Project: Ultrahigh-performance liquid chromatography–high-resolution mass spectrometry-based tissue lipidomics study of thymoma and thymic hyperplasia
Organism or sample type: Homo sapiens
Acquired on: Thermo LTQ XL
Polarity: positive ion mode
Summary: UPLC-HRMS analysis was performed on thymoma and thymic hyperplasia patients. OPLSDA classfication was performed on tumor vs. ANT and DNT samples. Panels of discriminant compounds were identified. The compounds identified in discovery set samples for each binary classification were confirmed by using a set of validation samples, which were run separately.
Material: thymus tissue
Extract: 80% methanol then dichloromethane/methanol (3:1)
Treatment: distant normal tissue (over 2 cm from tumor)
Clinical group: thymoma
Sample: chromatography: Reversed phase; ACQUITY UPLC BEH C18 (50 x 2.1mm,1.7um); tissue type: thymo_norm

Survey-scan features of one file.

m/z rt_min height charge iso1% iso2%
659.498 14.01 5.5e3 - - -
643.525 14.03 1.6e4 1 38 -
691.506 14.03 5.9e3 1 38 -
634.612 14.06 5.0e4 1 31 5
358.367 14.06 2.9e4 - - -
530.345 14.06 2.1e4 - - -
1134.783 14.06 1.2e4 1 74 26
212.149 14.06 7.1e3 - - -
826.665 14.10 1.3e4 1 53 -
760.582 14.11 9.8e3 1 38 -
828.688 14.11 5.5e3 - - -
824.613 14.11 5.4e3 1 51 -
948.783 14.13 1.5e4 1 68 -
976.813 14.13 9.3e3 1 69 32
113.107 14.15 5.1e4 - - -
623.643 14.15 3.1e4 1 31 -
516.424 14.17 2.0e4 1 30 -
1108.768 14.17 1.7e4 1 55 29
664.586 14.19 5.5e4 1 30 -
692.617 14.19 3.3e4 1 32 8
946.766 14.19 6.4e3 1 67 -
676.657 14.19 5.6e3 1 41 -
974.798 14.20 7.7e3 - - -
488.392 14.20 6.3e3 - - -
172.133 14.22 6.7e3 - - -
813.662 14.24 6.1e4 1 47 14
640.574 14.24 1.1e4 - - -
706.572 14.24 7.1e3 1 45 -
631.619 14.24 6.2e3 - - -
675.674 14.24 5.9e3 - - -
852.681 14.26 2.9e4 1 48 -
716.637 14.26 1.9e4 1 45 -
688.606 14.26 1.1e4 1 36 -
630.616 14.26 9.2e3 - - -
760.224 14.26 7.2e3 - - -
813.875 14.26 7.2e3 - - -
198.692 14.26 5.5e3 - - -
883.645 14.27 5.7e4 1 60 11
835.662 14.27 4.3e4 1 43 15
1017.623 14.27 1.0e4 1 47 -
951.631 14.27 8.7e3 1 65 -
972.731 14.29 1.3e4 1 72 24
203.423 14.29 1.1e4 - - -
732.587 14.29 1.0e4 1 44 -
813.481 14.29 5.5e3 3 128 -
649.620 14.31 6.2e3 - - -
813.743 14.32 1.3e4 1 58 -
196.805 14.32 1.1e4 - - -
825.659 14.32 1.1e4 2 122 -
813.802 14.32 7.7e3 - - -
892.675 14.34 1.8e4 1 46 17
787.610 14.34 1.2e4 - - -
648.612 14.34 8.8e3 - - -
842.660 14.36 5.3e4 1 52 12
675.637 14.36 8.7e3 - - -
198.689 14.36 6.7e3 - - -
632.632 14.37 6.8e4 1 37 6
857.629 14.37 3.8e4 1 44 17
809.648 14.37 2.6e4 1 51 18
628.549 14.37 2.1e4 1 44 -
639.638 14.37 1.9e4 1 54 -
788.697 14.37 1.5e4 1 35 -
196.802 14.37 1.1e4 - - -
812.654 14.37 1.0e4 2 88 -
196.920 14.37 8.2e3 - - -
273.493 14.37 7.5e3 - - -
629.604 14.37 5.7e3 - - -
946.713 14.39 1.1e4 1 72 -
799.644 14.39 7.8e3 2 89 -
866.660 14.39 6.0e3 1 72 -
656.580 14.41 3.3e4 1 34 -
800.657 14.41 6.2e3 1 43 -
991.607 14.41 5.8e3 1 66 -
628.600 14.42 1.0e4 - - -
918.691 14.42 5.8e3 - - -
654.564 14.44 7.3e4 1 36 -
494.563 14.44 7.6e3 1 41 -
665.653 14.46 3.0e4 1 37 -
868.675 14.46 2.2e4 1 52 16
664.584 14.46 9.6e3 - - -
924.741 14.47 4.8e4 1 61 18
896.709 14.47 2.9e4 1 64 13
544.455 14.47 1.7e4 - - -
504.511 14.47 9.4e3 - - -
223.148 14.49 8.5e3 - - -
972.781 14.51 5.6e3 1 68 -
698.252 14.52 3.4e4 1 65 31
674.642 14.52 1.6e4 1 30 -
752.637 14.52 7.1e3 - - -
658.622 14.52 6.3e3 - - -
778.654 14.52 5.4e3 - - -
902.696 14.54 1.9e4 1 46 -
956.788 14.54 1.6e4 1 71 -
792.665 14.54 1.3e4 - - -
238.094 14.54 1.2e4 - - -
928.755 14.54 9.7e3 1 73 -
1069.848 14.54 8.9e3 1 70 -
894.691 14.54 8.2e3 1 70 -
850.627 14.54 7.6e3 1 70 -
632.606 14.54 6.8e3 - - -
194.060 14.54 6.0e3 - - -
800.614 14.56 8.4e4 1 39 8
855.736 14.56 9.7e3 1 69 -
833.663 14.56 6.6e3 - - -
832.660 14.56 5.9e3 - - -
740.636 14.56 5.6e3 - - -
827.698 14.57 2.8e4 1 50 -
134.986 14.57 1.0e4 - - -
685.535 14.57 9.4e3 - - -
924.782 14.59 5.6e3 1 54 -
760.643 14.61 5.1e4 1 42 -
732.611 14.61 3.2e4 1 40 -
522.595 14.61 2.1e4 1 36 -
824.611 14.61 1.4e4 1 56 -
572.486 14.61 1.4e4 1 30 -
196.805 14.61 1.0e4 - - -
777.778 14.61 9.8e3 1 43 -
876.679 14.61 7.0e3 1 53 -
767.656 14.61 6.8e3 - - -
1123.787 14.61 5.9e3 - - -
978.829 14.61 5.8e3 - - -
990.828 14.61 5.6e3 1 64 -
829.718 14.61 5.4e3 - - -
660.638 14.62 2.4e4 - - -
766.653 14.62 1.3e4 1 39 -
826.629 14.62 1.1e4 1 81 -
951.802 14.62 7.5e3 1 62 -
768.669 14.62 7.3e3 - - -
794.685 14.64 1.9e4 - - -
908.766 14.64 1.6e4 1 64 -
312.016 14.66 6.7e3 - - -
793.672 14.67 5.8e3 - - -
833.307 14.69 1.0e4 1 76 -
835.192 14.69 7.3e3 - - -
859.248 14.69 6.9e3 1 85 -
833.209 14.71 3.8e4 - - -
883.247 14.71 3.8e4 - - -
834.211 14.71 3.6e4 1 44 24
884.248 14.71 3.5e4 1 58 31
888.298 14.71 1.8e4 1 87 65
835.266 14.71 1.3e4 1 60 100
196.802 14.71 1.2e4 - - -
873.262 14.71 1.1e4 1 72 78
950.798 14.71 1.0e4 - - -
795.687 14.71 9.8e3 1 30 -
661.641 14.71 9.7e3 - - -
208.063 14.71 9.6e3 - - -
208.313 14.71 8.2e3 2 44 -
833.365 14.71 6.3e3 - - -
208.562 14.71 6.2e3 - - -
198.684 14.72 6.1e3 - - -
834.130 14.72 5.6e3 - - -
786.657 14.74 5.8e3 - - -
673.538 14.74 5.6e3 - - -
846.618 14.76 2.9e4 1 53 13
954.771 14.76 7.2e3 - - -
904.756 14.77 1.6e4 - - -
871.644 14.77 1.4e4 1 63 -
820.700 14.77 1.1e4 1 72 -
718.595 14.77 8.7e3 1 45 -
198.689 14.77 7.0e3 - - -
1025.821 14.77 6.3e3 1 84 -
833.704 14.77 6.1e3 - - -
550.626 14.79 1.4e4 1 41 -
802.663 14.79 1.1e4 - - -
608.595 14.79 9.6e3 1 43 -
823.665 14.79 9.5e3 1 57 -
620.632 14.81 4.2e4 1 34 8
634.611 14.81 3.9e4 1 32 -
598.574 14.81 1.9e4 - - -
776.650 14.81 1.5e4 1 50 -
949.786 14.81 7.5e3 - - -
710.515 14.81 6.9e3 - - -
668.580 14.81 5.9e3 - - -
904.712 14.82 4.2e4 1 52 15
828.682 14.82 3.4e4 1 42 15
679.668 14.82 8.1e3 1 49 -
936.761 14.82 6.9e3 - - -
852.681 14.84 5.8e4 1 45 -
694.595 14.84 9.9e3 1 45 -
680.478 14.86 3.6e4 1 35 12
722.626 14.86 1.6e4 1 48 -
619.525 14.86 1.2e4 1 43 -
568.564 14.86 1.1e4 - - -
736.540 14.86 7.1e3 1 42 -
667.506 14.86 6.6e3 - - -
600.517 14.86 6.4e3 - - -
876.725 14.86 5.7e3 - - -
668.617 14.87 7.4e4 1 30 6
709.512 14.87 2.8e4 - - -
666.601 14.87 2.2e4 1 37 -
948.783 14.87 1.4e4 - - -
694.631 14.87 1.1e4 1 39 -
905.759 14.87 8.6e3 - - -
748.641 14.87 7.8e3 1 56 -
920.751 14.87 7.7e3 - - -
854.696 14.89 3.8e4 1 46 15
974.797 14.89 9.4e3 1 73 -
645.540 14.89 5.5e3 - - -
100.111 14.91 1.5e4 - - -
